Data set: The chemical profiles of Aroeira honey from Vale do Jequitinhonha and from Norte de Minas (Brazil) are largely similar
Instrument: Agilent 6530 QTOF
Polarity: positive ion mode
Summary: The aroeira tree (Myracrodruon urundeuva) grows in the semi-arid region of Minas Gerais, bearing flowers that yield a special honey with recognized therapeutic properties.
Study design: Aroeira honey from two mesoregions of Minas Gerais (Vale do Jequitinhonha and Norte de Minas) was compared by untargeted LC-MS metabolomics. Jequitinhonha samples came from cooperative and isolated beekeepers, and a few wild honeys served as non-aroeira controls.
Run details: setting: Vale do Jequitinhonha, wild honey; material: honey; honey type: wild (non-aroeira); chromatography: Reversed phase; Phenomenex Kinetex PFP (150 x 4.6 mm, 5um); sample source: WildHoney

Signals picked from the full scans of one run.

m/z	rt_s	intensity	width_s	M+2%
150.111	143	8.9e2	4	-
159.025	144	2.7e3	3	-
229.029	144	2.6e3	3	-
470.187	144	2.5e3	4	-
412.182	144	2.4e3	4	-
155.024	144	2.1e3	3	-
156.068	144	1.9e3	4	-
140.986	144	1.9e3	8	-
259.040	144	1.9e3	3	-
147.077	144	1.7e3	7	-
433.020	144	1.7e3	4	-
220.113	144	1.6e3	7	-
156.958	144	1.5e3	4	-
387.090	144	1.4e3	3	-
112.040	144	1.4e3	4	-
432.171	144	1.1e3	8	-
273.080	144	3.0e3	6	-
349.110	144	3.0e3	3	-
396.149	144	2.4e3	4	-
449.003	144	2.1e3	4	-
396.184	144	2.1e3	4	-
268.105	144	1.8e3	3	-
143.057	144	1.8e3	6	-
126.021	144	1.5e3	2	-
387.042	144	1.5e3	4	-
283.067	144	1.3e3	7	-
172.973	144	1.3e3	3	-
236.991	144	1.2e3	4	-
481.212	144	1.1e3	3	-
204.086	145	2.9e3	4	-
220.082	145	2.9e3	8	-
397.075	145	2.4e3	4	-
183.049	145	2.0e3	4	-
525.667	145	1.9e3	2	-
349.071	145	1.6e3	3	-
619.116	145	1.5e3	3	-
172.060	145	1.3e3	3	-
231.098	145	1.3e3	3	-
549.092	145	1.3e3	2	-
153.035	145	1.1e3	4	-
116.035	145	9.8e2	6	-
729.156	145	3.1e3	2	-
201.046	145	3.0e3	5	-
292.104	145	2.5e3	3	-
451.613	145	2.2e3	2	-
857.260	145	2.0e3	4	-
194.045	145	1.8e3	3	-
435.639	145	1.7e3	4	-
773.108	145	1.6e3	2	-
351.188	145	1.3e3	3	-
532.641	145	9.4e2	5	-
768.239	145	8.8e2	4	-
152.024	146	2.9e3	5	-
218.066	146	2.4e3	3	-
192.043	146	2.3e3	4	-
242.070	146	2.0e3	3	-
140.023	146	2.0e3	6	-
134.045	146	1.9e3	7	-
131.017	146	1.3e3	5	-
142.050	146	1.1e3	4	-
649.220	146	2.9e3	7	-
146.023	146	2.7e3	8	-
458.155	146	1.7e3	4	-
811.272	146	1.5e3	7	-
973.320	146	1.3e3	3	-
938.283	146	1.1e3	4	-
487.169	147	3.0e3	6	-
296.122	147	2.2e3	5	-
438.161	147	1.7e3	5	-
243.020	147	1.3e3	7	-
161.067	147	2.8e3	4	-
167.030	147	1.9e3	7	-
544.138	147	1.7e3	6	-
439.157	147	1.3e3	3	-
245.049	147	1.1e3	4	-
130.087	148	3.0e3	5	-
150.076	148	2.6e3	8	-
278.089	148	2.5e3	4	-
457.167	148	2.4e3	4	-
652.228	148	2.1e3	3	-
686.207	148	2.0e3	6	-
264.078	148	2.0e3	5	-
230.103	148	1.7e3	17	-
175.039	148	1.6e3	8	-
345.060	148	1.4e3	2	-
596.671	148	1.3e3	5	-
112.076	148	1.2e3	6	-
361.085	148	2.9e3	4	-
634.221	148	2.4e3	3	-
198.970	148	2.3e3	5	-
630.223	148	2.1e3	5	-
152.986	148	2.1e3	4	-
559.097	148	1.9e3	4	-
577.110	148	1.7e3	3	-
256.082	148	1.7e3	6	-
379.033	148	1.5e3	4	-
475.184	148	1.5e3	5	-
168.066	148	1.1e3	10	-
158.082	148	1.1e3	7	-
112.047	148	1.1e3	5	-
434.621	149	2.2e3	3	-
173.028	149	2.1e3	6	-
141.055	149	2.1e3	5	-
425.113	149	2.1e3	3	-
125.059	149	2.0e3	4	-
120.066	149	1.8e3	7	-
456.173	149	1.8e3	9	-
217.051	149	1.7e3	4	-
677.199	149	1.6e3	3	-
650.241	149	1.5e3	3	-
157.051	149	1.4e3	8	-
111.008	149	1.4e3	5	-
506.141	149	1.2e3	2	-
212.065	149	1.1e3	2	-
324.163	149	9.1e2	4	-
486.183	149	2.8e3	7	-
405.140	149	2.5e3	3	-
565.176	149	2.4e3	4	-
117.055	149	2.2e3	11	-
333.095	149	1.7e3	3	-
213.078	149	1.7e3	5	-
218.103	149	1.6e3	5	-
542.147	149	1.5e3	6	-
648.232	149	1.4e3	5	-
280.054	149	1.4e3	6	-
891.298	149	1.3e3	4	-
261.097	149	1.3e3	9	-
685.187	149	1.2e3	4	-
179.033	149	1.1e3	5	-
345.103	149	1.1e3	4	-
849.249	149	1.1e3	5	-
167.071	149	1.0e3	5	-
103.055	149	9.9e2	3	-
291.040	150	3.2e3	6	-
369.119	150	3.1e3	4	-
129.053	150	2.6e3	9	-
613.197	150	2.5e3	6	-
351.108	150	2.2e3	4	-
125.062	150	2.2e3	6	-
919.292	150	1.8e3	4	-
455.119	150	1.4e3	4	-
105.071	150	1.4e3	6	-
797.234	150	1.4e3	4	-
1063.336	150	1.3e3	5	-
667.246	150	1.2e3	6	-
685.197	150	1.2e3	4	-
617.170	150	1.1e3	4	-
651.152	150	9.3e2	5	-
559.167	150	3.2e3	5	-
121.065	150	2.7e3	6	-
243.086	150	2.3e3	5	-
703.207	150	1.9e3	5	-
187.063	150	1.9e3	4	-
721.219	150	1.7e3	5	-
351.061	150	1.5e3	2	-
152.043	150	1.5e3	7	-
492.140	150	1.3e3	7	-
151.076	150	1.2e3	8	-
362.662	150	1.2e3	4	-
631.219	150	1.0e3	3	-
226.076	150	9.7e2	4	-
471.184	151	2.4e3	6	-
208.066	151	1.6e3	6	-
444.174	151	1.2e3	4	-
186.076	151	2.4e3	14	-
296.134	151	2.0e3	5	-
421.136	151	1.8e3	7	-
147.121	152	1.9e3	4	-
324.166	152	1.8e3	12	-
104.138	152	9.8e2	3	-
100.076	152	2.2e3	4	-
828.300	152	1.4e3	5	-
1481.465	152	1.2e3	3	-
1487.962	152	9.1e2	2	-
103.040	153	2.6e3	6	-
280.139	153	2.5e3	8	-
1319.410	153	2.4e3	4	49
653.190	153	1.8e3	9	-
1172.358	153	1.3e3	4	-
1091.330	153	1.1e3	5	-
1244.384	153	1.0e3	3	-
248.160	153	9.3e2	4	-
361.160	153	1.6e3	5	-
1175.369	153	1.5e3	6	67
1163.356	153	1.0e3	5	-
705.188	154	3.0e3	9	-
274.077	154	2.8e3	4	-
242.105	154	2.3e3	5	-
853.248	154	2.1e3	7	-
1010.308	154	2.1e3	5	-
1019.817	154	1.8e3	4	-
920.278	154	1.4e3	7	-
1181.360	154	1.3e3	5	-
1001.305	154	1.3e3	6	-
849.767	154	1.3e3	6	-
217.066	154	1.2e3	4	-
758.229	154	1.1e3	3	-
166.055	154	2.6e3	3	-
228.087	154	2.1e3	4	-
289.056	154	2.0e3	3	-
203.097	154	1.9e3	5	-
184.074	154	1.7e3	3	-
444.170	154	1.6e3	8	-
143.032	154	1.6e3	5	-
530.155	154	1.6e3	5	-
1027.299	154	1.5e3	5	-
549.092	154	1.5e3	12	-
337.170	154	1.3e3	3	-
901.216	154	1.3e3	3	-
442.104	154	1.3e3	3	-
1172.858	154	1.3e3	3	-
412.184	154	1.2e3	3	-
840.264	154	1.2e3	4	-
1334.411	154	1.1e3	5	-
540.230	154	1.1e3	3	-
1011.820	154	1.1e3	3	-
738.156	154	9.3e2	7	-
1108.328	154	8.9e2	5	-
205.083	155	2.9e3	7	-
865.249	155	2.7e3	5	-
298.116	155	2.6e3	3	-
929.278	155	2.5e3	3	-
694.190	155	2.1e3	5	-
420.164	155	1.8e3	3	-
839.246	155	1.7e3	4	-
659.201	155	1.6e3	3	-
641.189	155	1.6e3	3	-
1082.328	155	1.3e3	5	-
337.106	155	1.2e3	4	-
1262.892	155	9.4e2	3	-
330.139	155	8.8e2	4	-
848.253	155	3.3e3	5	-
1019.313	155	2.6e3	5	-
451.611	155	2.5e3	10	-
613.165	155	2.1e3	5	-
1100.338	155	2.1e3	5	-
596.168	155	2.1e3	3	-
871.250	155	2.0e3	6	-
1109.341	155	1.9e3	6	-
775.217	155	1.8e3	5	-
545.134	155	1.7e3	4	-
597.186	155	1.5e3	8	-
110.063	155	1.5e3	3	-
856.243	155	1.5e3	5	-
850.268	155	1.1e3	4	-
182.079	156	3.2e3	5	-
434.120	156	3.1e3	9	-
703.196	156	2.8e3	7	-
858.262	156	2.3e3	4	-
363.599	156	1.8e3	12	-
946.273	156	1.6e3	4	-
280.053	156	1.6e3	9	-
396.033	156	1.4e3	5	-
687.715	156	1.4e3	6	-
1036.303	156	1.4e3	5	-
264.579	156	1.2e3	3	-
1190.368	156	1.2e3	4	-
721.148	156	1.2e3	10	-
541.643	156	1.1e3	5	-
720.142	156	8.9e2	6	-
768.242	156	3.3e3	5	-
622.168	156	2.7e3	11	-
361.079	156	2.5e3	6	-
273.080	156	2.3e3	4	-
694.689	156	1.2e3	2	-
174.041	156	1.2e3	9	-
126.056	157	2.2e3	13	-
183.053	157	2.0e3	5	-
710.201	157	1.4e3	9	-
369.084	157	1.2e3	4	-
106.066	157	1.2e3	6	-
1020.825	157	1.1e3	5	-
122.096	157	1.1e3	3	-
607.192	157	9.2e2	9	-
1063.263	157	2.4e3	4	-
901.213	157	2.4e3	7	-
184.064	157	1.8e3	3	-
1031.320	157	1.6e3	4	-
885.239	157	1.3e3	3	-
644.237	158	3.3e3	4	-
782.292	158	2.4e3	3	-
496.134	158	1.3e3	2	-
602.227	158	1.1e3	2	-
279.191	158	2.4e3	3	-
275.994	158	1.2e3	6	-
437.116	158	1.2e3	9	-
561.098	159	1.1e3	4	-
617.175	159	1.1e3	4	-
312.232	159	1.0e3	4	-
615.183	159	2.2e3	10	-
548.156	159	2.1e3	7	-
441.092	159	1.5e3	15	-
346.109	159	1.2e3	4	-
577.109	160	2.8e3	9	-
289.054	160	2.6e3	13	-
307.114	160	2.3e3	4	-
649.127	160	2.0e3	8	-
167.024	160	1.9e3	6	-
205.027	160	1.7e3	5	-
255.070	160	1.1e3	9	-
161.027	160	1.1e3	4	-
109.065	160	9.4e2	9	-
280.098	160	3.3e3	3	-
289.001	160	3.2e3	14	-
288.108	160	3.0e3	4	-
266.123	160	2.6e3	4	-
358.149	160	2.5e3	4	-
453.095	160	2.2e3	10	-
395.105	160	1.9e3	3	-
211.059	160	1.4e3	7	-
309.012	160	1.1e3	11	-
170.033	160	9.4e2	3	-
425.110	161	2.2e3	6	-
351.063	161	2.0e3	8	-
305.138	161	2.0e3	4	-
117.055	161	1.7e3	6	-
633.157	161	1.7e3	9	-
394.171	161	1.5e3	6	-
517.162	161	1.4e3	11	-
558.239	161	1.4e3	5	-
246.132	161	1.2e3	3	-
386.092	161	9.4e2	4	-
511.163	161	3.1e3	4	-
318.155	161	2.9e3	6	-
382.134	161	2.9e3	6	-
323.144	161	2.8e3	3	-
306.154	161	2.5e3	5	-
290.122	161	2.3e3	5	-
353.592	161	2.2e3	9	-
187.070	161	2.2e3	4	-
217.125	161	2.2e3	11	-
379.034	161	2.2e3	11	-
486.181	161	2.1e3	4	-
275.065	161	2.0e3	12	-
606.691	161	1.7e3	3	-
345.101	161	1.7e3	10	-
207.029	161	1.5e3	13	-
170.081	161	1.5e3	4	-
282.072	161	1.4e3	4	-
162.077	161	1.4e3	3	-
445.121	161	1.2e3	10	-
124.075	161	1.0e3	5	-
423.079	161	9.5e2	6	-
595.076	161	8.8e2	12	-
428.117	162	3.2e3	5	-
579.102	162	2.9e3	4	-
525.660	162	2.3e3	10	-
136.040	162	2.0e3	6	-
274.130	162	2.0e3	4	-
200.128	162	1.8e3	5	-
526.150	162	1.8e3	9	-
126.092	162	1.7e3	4	-
156.103	162	1.6e3	5	-
132.066	162	1.6e3	2	-
657.073	162	1.6e3	6	-
257.057	162	1.4e3	9	-
205.057	162	1.4e3	19	-
625.122	162	1.2e3	5	-
761.227	162	1.2e3	3	-
231.019	162	1.0e3	5	-
277.050	162	3.1e3	22	-
641.099	162	3.0e3	4	-
664.206	162	2.6e3	2	-
442.115	162	2.5e3	4	-
513.122	162	2.2e3	4	-
292.996	162	1.9e3	14	-
581.096	162	1.3e3	2	-
228.979	162	1.2e3	9	-
284.994	162	9.0e2	6	-
280.566	162	9.0e2	5	-
158.081	163	3.2e3	7	-
365.058	163	2.6e3	6	-
369.031	163	2.3e3	20	-
183.047	163	2.2e3	5	-
252.144	163	2.2e3	3	-
243.017	163	2.0e3	9	-
211.019	163	1.9e3	21	-
495.020	163	1.8e3	18	-
332.095	163	1.8e3	8	-
534.155	163	1.6e3	13	-
201.040	163	1.3e3	7	-
202.106	163	1.2e3	6	-
234.990	163	3.1e3	18	-
371.082	163	2.0e3	5	-
723.187	163	1.9e3	12	-
174.045	163	1.5e3	7	-
217.027	163	1.1e3	8	-
213.009	163	1.1e3	6	-
129.013	163	9.8e2	4	-
252.957	163	9.6e2	3	-
337.069	163	9.2e2	7	-
759.163	164	3.3e3	8	51
241.028	164	2.6e3	21	-
295.012	164	2.6e3	11	-
301.049	164	2.0e3	16	-
283.041	164	2.0e3	16	-
821.161	164	2.0e3	9	-
161.035	164	1.8e3	3	-
222.097	164	1.7e3	9	-
293.171	164	1.5e3	8	-
